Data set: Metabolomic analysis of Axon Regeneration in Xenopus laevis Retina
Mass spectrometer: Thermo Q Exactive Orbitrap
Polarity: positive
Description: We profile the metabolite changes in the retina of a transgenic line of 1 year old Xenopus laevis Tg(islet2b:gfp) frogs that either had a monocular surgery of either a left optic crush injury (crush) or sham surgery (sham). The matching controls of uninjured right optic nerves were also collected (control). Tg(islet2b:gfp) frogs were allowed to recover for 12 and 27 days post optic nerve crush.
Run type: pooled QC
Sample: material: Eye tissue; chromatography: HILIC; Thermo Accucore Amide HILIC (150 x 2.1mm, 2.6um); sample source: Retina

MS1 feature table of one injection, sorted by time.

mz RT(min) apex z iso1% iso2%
81.046 3.52 1.1e5 - - -
146.117 3.54 4.9e5 - - -
200.165 3.54 4.0e5 - - -
88.112 3.54 2.1e5 - - -
144.138 3.54 2.0e5 - - -
282.315 3.54 1.9e5 - - -
127.123 3.54 1.8e5 - - -
124.112 3.54 1.7e5 - - -
664.461 3.54 1.6e5 - - -
216.195 3.54 1.4e5 - - -
385.378 3.54 1.4e5 - - -
555.362 3.54 1.4e5 1 36 -
548.273 3.54 1.4e5 - - -
472.340 3.54 1.3e5 - - -
444.330 3.54 9.5e4 - - -
130.086 3.54 9.2e4 - - -
464.312 3.54 8.9e4 - - -
210.148 3.55 9.3e5 - - -
126.128 3.55 5.3e5 - - -
195.149 3.55 3.4e5 - - -
155.117 3.55 2.5e5 - - -
448.340 3.55 1.8e5 - - -
908.540 3.55 1.5e5 1 53 -
428.372 3.55 1.2e5 - - -
650.437 3.55 1.2e5 - - -
398.325 3.55 1.0e5 - - -
220.205 3.55 8.9e4 - - -
530.322 3.55 8.8e4 - - -
357.346 3.55 8.6e4 - - -
625.396 3.55 8.3e4 - - -
514.315 3.55 7.1e4 - - -
244.190 3.57 4.2e5 1 15 -
504.307 3.57 1.6e5 - - -
171.149 3.57 1.5e5 - - -
554.322 3.57 1.3e5 - - -
426.356 3.59 4.1e5 1 24 -
400.341 3.59 1.3e5 - - -
343.294 3.59 9.3e4 - - -
524.275 3.59 8.0e4 - - -
131.571 3.59 7.9e4 - - -
528.307 3.61 7.7e5 1 32 -
184.072 3.61 4.5e5 - - -
526.270 3.61 2.2e5 - - -
478.291 3.61 2.0e5 - - -
420.177 3.61 9.9e4 - - -
460.208 3.61 9.1e4 - - -
882.525 3.62 2.7e5 - - -
452.276 3.62 1.6e5 - - -
568.319 3.64 2.1e5 1 53 -
572.369 3.66 1.2e5 - - -
181.133 3.66 7.4e4 - - -
880.509 3.67 8.9e5 1 61 -
184.073 3.67 8.3e5 - - -
480.307 3.67 6.4e5 1 25 -
568.314 3.67 4.1e5 1 27 -
454.291 3.67 2.4e5 - - -
703.573 3.67 2.1e5 - - -
526.312 3.67 2.0e5 - - -
883.529 3.67 1.9e5 - - -
153.138 3.67 1.5e5 - - -
380.146 3.67 1.1e5 - - -
556.338 3.67 1.1e5 - - -
569.362 3.67 1.0e5 - - -
210.159 3.67 9.7e4 - - -
596.369 3.67 8.9e4 - - -
483.326 3.67 8.1e4 - - -
568.304 3.67 7.1e4 - - -
568.308 3.69 1.2e5 - - -
85.067 3.69 1.0e5 - - -
87.712 3.69 7.2e4 - - -
71.025 3.76 5.6e5 - - -
590.320 3.76 1.4e5 - - -
546.353 3.78 9.9e5 1 29 5
184.073 3.78 9.8e5 1 5 -
518.322 3.78 5.2e5 1 23 -
508.338 3.78 4.6e5 1 31 -
482.322 3.78 2.3e5 - - -
548.369 3.78 2.1e5 1 35 -
143.117 3.78 2.0e5 - - -
184.070 3.78 2.0e5 - - -
142.083 3.78 1.6e5 - - -
566.322 3.78 1.6e5 1 35 -
569.318 3.78 1.1e5 - - -
550.385 3.78 9.7e4 - - -
836.540 3.78 9.4e4 - - -
166.122 3.78 8.3e4 - - -
490.190 3.78 7.9e4 - - -
168.101 3.78 7.6e4 - - -
80.050 3.80 4.0e5 - - -
101.071 3.80 3.1e5 - - -
506.322 3.80 7.7e4 - - -
522.375 3.81 1.5e5 - - -
100.114 3.81 7.8e4 - - -
158.153 3.83 8.7e5 - - -
83.056 3.83 2.9e5 - - -
83.069 3.83 1.1e5 - - -
95.062 3.83 8.1e4 - - -
103.125 3.83 7.3e4 - - -
98.097 3.85 1.5e5 - - -
94.065 3.87 6.5e5 - - -
